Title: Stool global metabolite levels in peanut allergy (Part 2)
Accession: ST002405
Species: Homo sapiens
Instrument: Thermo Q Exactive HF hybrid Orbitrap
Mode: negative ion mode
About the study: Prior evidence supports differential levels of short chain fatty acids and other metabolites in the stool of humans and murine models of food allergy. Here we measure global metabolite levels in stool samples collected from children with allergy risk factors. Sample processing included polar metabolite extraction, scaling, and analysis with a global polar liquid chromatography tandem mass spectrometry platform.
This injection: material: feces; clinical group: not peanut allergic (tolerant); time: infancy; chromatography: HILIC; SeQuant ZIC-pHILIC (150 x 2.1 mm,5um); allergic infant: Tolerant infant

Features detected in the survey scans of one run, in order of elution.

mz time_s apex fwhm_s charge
171.1385 828 4.3e4 42 -
111.0192 831 6.0e4 62 -
140.9649 831 4.6e4 13 -
307.1622 832 4.2e4 25 -
213.0070 833 7.0e4 20 -
122.0240 835 7.2e4 39 -
89.0387 835 6.3e4 13 -
359.1194 836 1.3e5 46 1
143.1071 837 1.5e5 91 -
171.1385 837 4.1e4 34 -
128.0347 838 4.0e4 32 -
162.9595 840 4.2e4 31 -
101.0598 841 9.2e4 67 -
188.9389 841 8.5e4 78 -
166.0537 841 8.3e4 144 -
98.9659 841 4.5e4 41 -
228.9315 841 4.2e4 74 -
293.1353 842 7.3e4 33 1
89.0382 842 5.7e4 9 -
91.0389 845 9.2e4 13 -
122.9668 846 9.8e4 35 -
89.0384 848 6.3e4 6 -
113.0235 848 4.7e4 12 -
146.9653 850 8.3e4 39 -
165.0552 850 4.6e4 18 -
203.0558 851 2.2e5 12 1
87.0078 851 7.1e4 48 -
89.0081 851 6.7e4 19 -
679.1936 851 5.2e4 25 1
103.0391 851 5.2e4 31 -
76.9689 851 4.2e4 61 -
94.9626 851 4.0e4 12 -
122.9668 853 8.2e4 42 -
165.0551 858 4.2e4 34 -
89.0384 859 6.3e4 16 -
665.2145 863 1.2e5 37 1
261.0073 863 1.0e5 19 1
307.1510 863 9.3e4 23 1
162.9595 863 4.7e4 46 -
113.0236 863 4.4e4 25 -
168.9807 866 1.5e5 12 -
89.0086 867 5.7e4 5 -
143.0345 867 4.0e4 23 -
103.0391 870 5.2e4 20 -
131.0707 870 4.4e4 23 -
154.0140 870 4.3e4 13 -
91.0388 871 8.3e4 14 -
134.9604 871 4.0e4 7 -
166.9569 873 1.1e5 80 -
89.0386 874 6.3e4 24 -
281.2484 874 4.2e4 5 1
172.9574 879 1.1e5 74 -
275.0884 879 1.0e5 12 1
277.1402 879 8.6e4 21 -
146.9652 879 7.8e4 14 -
131.0707 879 4.3e4 8 -
189.0399 880 6.9e4 17 -
93.0003 880 4.3e4 60 -
210.9719 885 5.8e4 14 -
122.0239 885 5.1e4 14 -
235.9533 886 5.9e4 24 -
103.0391 886 4.8e4 16 -
105.9350 887 4.3e4 33 -
111.0190 888 4.9e4 10 -
134.9604 888 4.4e4 16 -
246.0617 890 1.0e5 14 1
359.1247 890 4.3e4 19 1
89.0387 891 6.7e4 16 -
92.0205 891 5.3e4 94 -
122.0240 891 4.6e4 16 -
205.0347 892 5.2e4 9 -
241.0019 892 4.5e4 10 -
182.9963 892 4.2e4 6 -
252.9143 893 5.4e4 15 -
134.9604 893 4.9e4 14 -
143.0343 893 4.8e4 45 -
115.0393 895 4.0e4 34 -
336.8586 896 1.0e5 12 -
314.8765 896 8.8e4 10 -
180.9418 896 6.9e4 16 -
136.9394 896 6.7e4 14 -
174.9853 896 5.4e4 20 -
195.9263 897 1.3e5 9 -
152.9170 897 6.1e4 15 -
236.9375 897 4.1e4 9 -
128.0344 897 4.1e4 14 -
97.9580 898 5.1e4 10 -
456.8078 898 5.0e4 11 -
174.9369 900 2.4e5 11 -
96.9422 900 2.3e5 6 -
238.8911 900 8.8e4 16 -
171.1385 900 7.2e4 21 -
111.0191 900 5.8e4 17 -
103.0391 900 5.2e4 16 -
129.0548 900 4.2e4 11 -
97.9585 901 6.8e4 12 -
136.9518 901 4.3e4 14 -
358.8404 901 4.0e4 15 -
96.9417 902 2.1e5 6 -
270.9252 902 6.3e4 15 -
131.0707 902 4.4e4 19 -
113.0235 902 4.0e4 24 -
158.9339 903 1.3e5 26 -
173.0086 903 6.8e4 11 -
260.8732 903 5.1e4 20 -
105.9350 903 4.6e4 24 -
165.0552 903 4.1e4 22 -
249.0249 903 3.9e4 11 -
275.0232 905 6.6e4 7 -
89.0382 905 6.4e4 15 -
89.0079 905 6.3e4 16 -
102.0551 907 6.9e4 31 -
224.9059 907 5.5e4 31 -
95.9792 910 6.4e4 17 -
103.0391 910 4.7e4 16 -
91.0389 911 9.0e4 72 -
172.9576 911 7.6e4 14 -
171.1386 913 4.0e4 9 -
351.0567 915 5.2e4 22 1
129.0549 916 4.5e4 33 -
165.0551 916 4.1e4 56 -
93.0003 917 4.7e4 34 -
80.0107 920 6.1e4 284 -
205.0349 921 1.3e5 13 1
87.0077 921 1.2e5 32 -
197.0063 921 1.2e5 12 -
131.0342 921 7.4e4 27 1
89.0084 921 7.3e4 29 -
113.0234 921 4.9e4 18 -
122.0240 921 4.7e4 23 -
131.0707 921 4.7e4 17 -
94.9630 921 4.1e4 19 -
218.9883 921 4.0e4 13 -
166.0538 922 1.1e5 292 -
111.0191 922 6.1e4 22 -
96.9764 922 4.4e4 14 -
98.9659 922 4.0e4 22 -
174.9840 924 1.1e5 12 1
134.9605 924 5.5e4 74 -
122.9667 925 9.7e4 21 -
113.0236 925 4.3e4 24 -
103.0390 926 5.1e4 11 -
129.0550 928 4.3e4 47 -
128.0346 928 4.0e4 14 -
115.0756 929 1.1e5 103 -
111.0191 929 5.1e4 49 -
140.9649 931 9.3e4 46 -
105.9350 931 4.5e4 39 -
96.9591 934 2.7e5 16 -
89.0381 934 5.6e4 9 -
89.0079 935 5.4e4 11 -
174.9857 939 4.8e4 39 -
89.0382 942 5.1e4 7 -
89.0083 945 6.5e4 6 -
91.0389 949 9.6e4 16 -
102.0551 949 6.6e4 45 -
742.2094 949 4.3e4 16 2
75.0076 950 4.0e4 88 -
174.9855 953 4.4e4 16 -
96.9764 953 4.1e4 26 -
89.0386 954 6.7e4 29 -
103.0391 954 4.8e4 36 -
122.9668 955 1.4e5 37 -
93.0003 955 5.0e4 61 -
93.0179 955 4.7e4 27 -
89.0084 963 6.5e4 9 -
103.0391 968 4.8e4 42 -
105.9350 970 3.9e4 26 -
101.0598 971 9.2e4 122 -
92.0206 973 6.7e4 116 -
307.1511 975 1.6e5 47 1
122.0240 975 3.9e4 17 -
91.0389 976 8.5e4 71 -
105.9350 976 4.3e4 39 -
652.1782 977 6.0e4 21 2
235.9533 977 5.5e4 359 -
102.0551 977 4.8e4 15 -
89.0081 979 6.6e4 23 -
134.9604 979 5.7e4 13 -
89.0384 979 5.0e4 9 -
165.0552 980 4.3e4 42 -
174.9855 981 4.1e4 41 -
201.1353 986 5.1e4 21 1
89.0084 989 6.3e4 18 -
89.0388 990 5.2e4 11 -
102.0550 990 4.1e4 14 -
111.0192 992 4.9e4 45 -
122.9668 999 1.5e5 47 -
89.0384 999 6.8e4 32 -
93.0003 999 4.9e4 18 -
102.0550 1003 4.4e4 24 -
89.0080 1004 6.8e4 26 -
294.9035 1006 6.3e4 115 -
116.9277 1009 5.4e4 19 -
98.9658 1009 4.0e4 41 -
101.0234 1013 1.4e5 10 -
111.0191 1017 4.4e4 22 -
122.9668 1022 1.6e5 13 -
180.0661 1022 4.6e4 42 -
96.9764 1022 4.4e4 27 -
